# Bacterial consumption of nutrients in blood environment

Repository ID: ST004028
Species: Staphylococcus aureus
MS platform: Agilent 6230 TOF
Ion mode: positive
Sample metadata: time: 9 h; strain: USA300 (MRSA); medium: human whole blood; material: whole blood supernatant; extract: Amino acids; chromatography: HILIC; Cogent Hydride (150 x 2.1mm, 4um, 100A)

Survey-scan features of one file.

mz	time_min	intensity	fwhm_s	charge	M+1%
223.094	15.78	1.3e4	19	-	-
285.099	15.78	1.2e4	8	-	-
176.042	15.78	1.2e4	121	-	-
150.122	15.78	1.0e4	19	-	-
189.056	15.78	8.1e3	12	-	-
362.980	15.78	7.8e3	15	-	-
293.042	15.78	7.2e3	10	-	-
389.037	15.78	7.2e3	20	-	-
263.090	15.79	1.8e4	42	-	-
252.020	15.79	1.3e4	472	-	-
327.075	15.79	1.1e4	64	-	-
171.074	15.79	1.0e4	17	-	-
147.005	15.79	8.1e3	16	-	-
276.996	15.79	6.9e3	10	-	-
221.067	15.81	1.5e4	52	-	-
237.103	15.81	1.4e4	42	-	-
248.084	15.81	1.4e4	49	-	-
272.966	15.81	8.5e3	66	-	-
319.139	15.81	8.4e3	23	-	-
254.093	15.81	7.0e3	9	-	-
182.105	15.83	2.5e4	86	-	-
270.107	15.83	1.2e4	22	-	-
219.059	15.83	8.5e3	116	-	-
172.082	15.83	7.2e3	8	-	-
133.559	15.83	7.1e3	188	-	-
189.061	15.84	6.9e3	13	-	-
211.089	15.86	2.2e4	15	-	-
262.088	15.86	1.3e4	15	-	-
178.125	15.86	1.2e4	9	-	-
235.083	15.86	1.1e4	23	-	-
251.112	15.86	8.9e3	9	-	-
104.060	15.86	7.2e3	10	-	-
229.116	15.88	2.2e4	275	-	-
182.113	15.88	2.1e4	9	-	-
182.069	15.88	1.6e4	9	-	-
112.554	15.88	1.4e4	47	-	-
285.092	15.88	9.8e3	14	-	-
345.014	15.88	6.8e3	91	-	-
279.093	15.89	1.3e4	135	-	-
232.105	15.89	1.2e4	8	-	-
307.117	15.89	1.2e4	19	-	-
277.095	15.89	7.3e3	10	-	-
205.051	15.91	1.3e4	9	-	-
115.080	15.91	1.3e4	39	-	-
203.097	15.91	9.3e3	11	-	-
199.130	15.91	6.8e3	12	-	-
276.082	15.93	9.0e3	38	-	-
277.100	15.93	6.9e3	16	-	-
223.096	15.94	1.2e4	8	-	-
337.053	15.94	9.9e3	10	-	-
219.130	15.94	7.3e3	10	-	-
192.098	15.94	6.9e3	13	-	-
233.057	15.96	1.6e4	8	-	-
362.977	15.98	8.4e3	35	-	-
293.106	15.99	1.8e4	92	-	-
108.106	15.99	9.3e3	192	-	-
322.185	16.01	1.7e4	14	-	-
204.027	16.01	7.6e3	18	-	-
219.139	16.01	7.0e3	22	-	-
490.226	16.01	6.8e3	116	-	-
337.055	16.04	1.1e4	14	-	-
251.115	16.04	8.4e3	10	-	-
241.099	16.06	3.6e4	29	-	-
303.093	16.06	1.5e4	465	-	-
287.081	16.06	9.2e3	12	-	-
293.042	16.06	7.3e3	10	-	-
249.092	16.08	9.8e3	12	-	-
352.957	16.08	8.0e3	45	-	-
272.965	16.09	7.5e3	35	-	-
115.552	16.09	7.0e3	101	-	-
249.087	16.11	9.0e3	35	-	-
146.576	16.13	6.8e3	10	-	-
178.122	16.14	9.1e3	7	-	-
199.013	16.16	2.9e4	238	-	-
112.551	16.16	1.1e4	6	-	-
291.096	16.18	1.1e4	179	-	-
142.072	16.18	9.2e3	43	-	-
277.096	16.19	7.3e3	10	-	-
219.132	16.21	7.2e3	11	-	-
302.968	16.23	8.7e3	12	-	-
189.056	16.23	7.1e3	10	-	-
84.995	16.26	1.3e4	22	-	-
150.122	16.26	9.1e3	14	-	-
237.107	16.28	1.3e4	10	-	-
337.053	16.33	1.0e4	9	-	-
394.993	16.33	8.2e3	72	-	-
216.078	16.33	7.8e3	37	-	-
293.041	16.33	6.7e3	16	-	-
394.997	16.34	8.6e3	13	-	-
321.027	16.34	8.5e3	54	-	-
204.026	16.34	7.3e3	12	-	-
223.091	16.36	1.5e4	25	-	-
307.121	16.36	1.1e4	35	-	-
104.059	16.36	6.9e3	19	-	-
276.086	16.38	8.7e3	19	-	-
159.006	16.39	2.0e4	79	-	-
252.993	16.39	7.7e3	22	-	-
316.977	16.39	7.0e3	65	-	-
150.571	16.39	6.7e3	31	-	-
221.112	16.43	2.4e4	34	-	-
